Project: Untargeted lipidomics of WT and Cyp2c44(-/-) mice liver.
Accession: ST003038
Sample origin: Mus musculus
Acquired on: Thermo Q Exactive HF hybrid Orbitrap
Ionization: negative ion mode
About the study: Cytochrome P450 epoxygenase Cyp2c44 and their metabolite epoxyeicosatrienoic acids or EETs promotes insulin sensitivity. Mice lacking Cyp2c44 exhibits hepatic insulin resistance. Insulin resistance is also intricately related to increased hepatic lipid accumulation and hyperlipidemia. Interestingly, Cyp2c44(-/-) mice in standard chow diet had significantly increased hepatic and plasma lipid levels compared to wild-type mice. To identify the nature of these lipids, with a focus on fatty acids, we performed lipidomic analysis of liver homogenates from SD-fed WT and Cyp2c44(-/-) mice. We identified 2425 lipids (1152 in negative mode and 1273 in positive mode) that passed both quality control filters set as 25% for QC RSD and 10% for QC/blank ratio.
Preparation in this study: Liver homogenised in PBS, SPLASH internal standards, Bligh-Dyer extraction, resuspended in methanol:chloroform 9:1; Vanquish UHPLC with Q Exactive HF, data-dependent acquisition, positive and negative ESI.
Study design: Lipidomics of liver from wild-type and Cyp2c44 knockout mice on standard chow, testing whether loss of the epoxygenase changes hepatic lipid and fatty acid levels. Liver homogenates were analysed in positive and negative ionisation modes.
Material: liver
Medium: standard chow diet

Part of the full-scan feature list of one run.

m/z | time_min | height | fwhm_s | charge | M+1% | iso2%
391.1623 | 5.75 | 2.9e5 | 7 | - | - | -
385.1512 | 5.75 | 2.8e5 | 5 | - | - | -
669.4579 | 5.75 | 2.8e5 | 7 | - | - | -
409.2972 | 5.75 | 2.8e5 | 4 | - | - | -
419.2295 | 5.75 | 2.8e5 | 6 | - | - | -
333.1206 | 5.75 | 2.8e5 | 7 | - | - | -
557.4061 | 5.75 | 2.8e5 | 7 | - | - | -
543.3924 | 5.75 | 2.8e5 | 6 | - | - | -
594.3415 | 5.75 | 2.7e5 | 7 | - | - | -
599.4524 | 5.75 | 2.7e5 | 7 | - | - | -
541.3765 | 5.75 | 2.6e5 | 7 | - | - | -
413.1823 | 5.75 | 2.6e5 | 7 | - | - | -
369.2655 | 5.75 | 2.5e5 | 7 | - | - | -
651.4485 | 5.75 | 2.5e5 | 7 | - | - | -
447.1885 | 5.75 | 2.5e5 | 7 | - | - | -
433.2456 | 5.75 | 2.5e5 | 7 | - | - | -
611.4171 | 5.75 | 2.5e5 | 8 | - | - | -
341.2335 | 5.75 | 2.4e5 | 7 | - | - | -
428.3470 | 5.75 | 2.4e5 | 7 | - | - | -
359.2078 | 5.75 | 2.4e5 | 7 | - | - | -
443.2292 | 5.75 | 2.4e5 | 8 | - | - | -
429.1773 | 5.75 | 2.4e5 | 8 | - | - | -
451.3802 | 5.75 | 2.4e5 | 7 | - | - | -
355.1414 | 5.75 | 2.4e5 | 8 | - | - | -
371.2086 | 5.75 | 2.4e5 | 7 | - | - | -
381.3018 | 5.75 | 2.3e5 | 8 | - | - | -
695.4737 | 5.75 | 2.3e5 | 7 | - | - | -
521.3858 | 5.75 | 2.3e5 | 7 | - | - | -
533.2605 | 5.75 | 2.3e5 | 5 | - | - | -
341.1979 | 5.75 | 2.3e5 | 8 | - | - | -
443.1931 | 5.75 | 2.3e5 | 6 | - | - | -
397.2964 | 5.75 | 2.3e5 | 7 | - | - | -
567.3910 | 5.75 | 2.2e5 | 8 | - | - | -
361.1880 | 5.75 | 2.2e5 | 7 | - | - | -
377.1827 | 5.75 | 2.2e5 | 6 | - | - | -
461.2038 | 5.75 | 2.2e5 | 8 | - | - | -
435.2243 | 5.75 | 2.2e5 | 4 | - | - | -
635.4523 | 5.75 | 2.2e5 | 4 | - | - | -
523.3656 | 5.75 | 2.2e5 | 6 | - | - | -
505.2307 | 5.75 | 2.2e5 | 5 | - | - | -
